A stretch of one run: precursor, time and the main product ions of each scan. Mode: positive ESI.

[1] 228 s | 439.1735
148.973 23% | 154.122 32% | 166.001 28% | 174.094 23% | 176.108 18% | 206.064 57% | 208.081 29% | 216.103 29% | 240.054 24% | 295.093 32%
341.099 100% | 342.101 25% | 393.179 26% | 439.173 36%

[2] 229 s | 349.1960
99.079 4% | 174.094 100% | 175.098 5% | 251.122 15% | 349.194 12%

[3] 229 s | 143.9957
84.959 35% | 88.022 100% | 97.027 43% | 100.031 32% | 103.051 7% | 111.038 20% | 112.037 10% | 118.063 8% | 120.041 10% | 121.959 5%
122.018 19% | 125.982 7% | 126.048 11% | 129.025 7%

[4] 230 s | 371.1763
98.059 11% | 121.033 17% | 136.004 13% | 167.049 11% | 206.065 14% | 212.936 11% | 225.022 13% | 230.004 14% | 259.008 14% | 274.097 12%
326.077 13% | 330.113 12% | 352.825 21% | 371.180 100%

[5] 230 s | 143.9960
79.018 62% | 84.958 6% | 85.038 6% | 88.021 100% | 90.015 10% | 97.028 26% | 100.033 16% | 109.033 6% | 122.014 14% | 127.048 13%

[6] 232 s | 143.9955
79.017 57% | 84.958 10% | 88.022 100% | 88.059 8% | 91.027 10% | 97.026 67% | 98.030 7% | 99.026 12% | 100.030 14% | 102.033 20%
109.035 12% | 111.038 25% | 112.034 5% | 120.044 14%

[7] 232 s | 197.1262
82.065 10% | 98.059 10% | 114.967 4% | 137.081 9% | 145.074 8% | 151.978 18% | 176.978 6% | 197.127 100%

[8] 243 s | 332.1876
90.038 39% | 90.977 11% | 99.081 63% | 118.030 80% | 132.987 17% | 136.043 84% | 210.917 10% | 216.104 37% | 229.149 13% | 234.117 100%
246.858 13% | 287.113 10% | 309.065 11% | 332.192 10%

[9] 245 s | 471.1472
99.079 16% | 108.999 22% | 134.024 8% | 167.004 52% | 168.006 13% | 174.088 25% | 207.073 100% | 208.077 8% | 240.052 11% | 265.080 25%
355.063 8% | 373.074 41% | 425.136 10% | 471.146 11%

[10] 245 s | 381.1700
99.079 26% | 107.991 23% | 144.088 11% | 174.091 42% | 176.113 28% | 177.113 13% | 206.044 9% | 206.067 80% | 207.063 18% | 283.096 100%
284.097 35% | 285.096 17% | 339.717 11% | 381.167 50%

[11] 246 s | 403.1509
108.037 7% | 136.073 7% | 142.118 7% | 215.020 7% | 222.003 7% | 229.059 8% | 230.061 45% | 244.158 6% | 261.992 8% | 265.096 7%
279.875 7% | 311.142 6% | 355.189 6% | 403.155 100%

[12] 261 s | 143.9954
79.017 39% | 84.958 16% | 85.037 9% | 88.023 100% | 97.026 51% | 98.029 11% | 100.032 12% | 101.067 7% | 102.031 7% | 111.036 41%
112.033 11% | 122.045 12% | 125.985 8% | 143.994 25%

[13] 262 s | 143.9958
79.017 55% | 80.018 4% | 84.958 3% | 88.021 100% | 89.887 4% | 91.028 4% | 97.027 54% | 100.031 11% | 102.033 11% | 110.036 4%
111.037 23% | 114.001 3% | 122.017 3% | 125.985 5%

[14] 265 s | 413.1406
91.971 12% | 99.078 32% | 108.999 43% | 136.997 14% | 143.127 12% | 174.093 100% | 175.089 12% | 194.034 12% | 207.075 91% | 208.073 16%
209.072 16% | 254.883 12% | 315.067 30% | 413.144 20%

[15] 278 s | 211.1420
84.958 12% | 86.093 11% | 98.060 4% | 114.090 4% | 125.986 6% | 126.987 4% | 141.104 5% | 142.099 4% | 143.996 5% | 154.073 5%
167.068 4% | 186.929 6% | 194.984 5% | 211.142 100%

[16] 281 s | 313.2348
116.000 9% | 149.064 10% | 192.905 9% | 224.912 8% | 227.091 13% | 255.107 11% | 260.945 13% | 266.906 10% | 269.135 9% | 270.065 8%
277.052 12% | 277.112 8% | 293.139 10% | 313.232 100%

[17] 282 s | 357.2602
84.957 13% | 90.976 9% | 181.012 8% | 219.087 9% | 222.934 10% | 273.017 10% | 288.919 22% | 290.967 8% | 310.982 10% | 316.070 9%
335.163 9% | 355.282 21% | 355.759 10% | 357.260 100%

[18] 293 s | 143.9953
79.016 89% | 84.957 33% | 88.022 100% | 91.027 11% | 97.027 55% | 98.030 15% | 100.032 10% | 101.033 11% | 101.067 12% | 102.033 14%
104.002 9% | 111.039 27% | 120.015 8% | 122.018 20%

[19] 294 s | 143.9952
79.016 23% | 84.960 8% | 88.022 100% | 90.021 8% | 91.028 6% | 91.045 6% | 97.027 29% | 98.028 5% | 100.030 24% | 102.034 10%
109.033 6% | 110.034 4% | 111.037 15% | 120.045 9%

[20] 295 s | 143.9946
79.017 35% | 84.957 15% | 88.022 100% | 88.950 7% | 89.020 8% | 91.026 6% | 97.028 10% | 100.032 8% | 102.036 8% | 104.008 6%
111.039 11% | 117.055 4% | 120.020 5% | 122.020 4%

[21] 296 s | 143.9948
79.016 42% | 88.022 100% | 91.024 7% | 97.028 83% | 98.030 5% | 100.033 21% | 102.033 18% | 102.966 5% | 109.033 7% | 111.037 15%
112.035 5% | 118.067 5% | 120.044 6% | 131.025 7%

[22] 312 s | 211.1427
84.957 26% | 86.096 33% | 102.970 18% | 125.983 16% | 130.059 9% | 147.115 7% | 154.077 9% | 155.078 8% | 169.980 9% | 193.103 6%
204.964 6% | 205.955 8% | 211.142 100%

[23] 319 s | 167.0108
84.957 100% | 86.954 10% | 86.968 13% | 100.018 31% | 111.993 13% | 112.971 11% | 115.963 15% | 120.081 28% | 125.042 12% | 125.957 11%
125.983 21% | 143.044 12% | 143.993 67% | 162.004 25%

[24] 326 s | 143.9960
79.017 40% | 85.043 4% | 88.022 100% | 90.033 4% | 91.028 4% | 97.027 52% | 98.026 3% | 100.030 6% | 102.032 15% | 111.039 25%
112.032 4% | 113.033 7% | 120.040 4% | 139.003 3%

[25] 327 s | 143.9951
79.016 40% | 81.011 6% | 84.960 5% | 88.022 100% | 90.023 7% | 91.025 5% | 94.104 5% | 97.026 82% | 99.024 5% | 99.876 3%
100.031 13% | 111.038 37% | 121.966 4% | 138.985 4%

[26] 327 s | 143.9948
79.016 33% | 84.968 10% | 85.026 6% | 85.074 6% | 88.022 100% | 97.027 15% | 100.032 5% | 111.037 13% | 118.065 6% | 120.037 4%
125.061 5%

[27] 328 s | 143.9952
79.017 65% | 81.015 6% | 88.022 100% | 88.048 6% | 89.021 4% | 97.027 41% | 100.096 4% | 102.025 4% | 102.969 4% | 111.039 54%

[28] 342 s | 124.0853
82.018 10% | 82.945 8% | 88.019 19% | 90.013 12% | 97.025 10% | 100.030 9% | 107.060 8% | 113.046 10% | 124.086 100%

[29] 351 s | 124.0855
80.051 9% | 97.028 27% | 98.028 9% | 99.023 7% | 124.084 100%

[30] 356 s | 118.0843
75.054 8% | 91.038 11% | 118.084 100%

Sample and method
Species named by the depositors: Homo sapiens
MS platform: maXis
Sample: extract: SPE, 100% methanol elution; setting: anaerobic; material: culture supernatant; medium: reinforced clostridial medium; method: C18 reverse phase, positive ESI, maXis Impact HD
Project: HMP cultures full set
Repository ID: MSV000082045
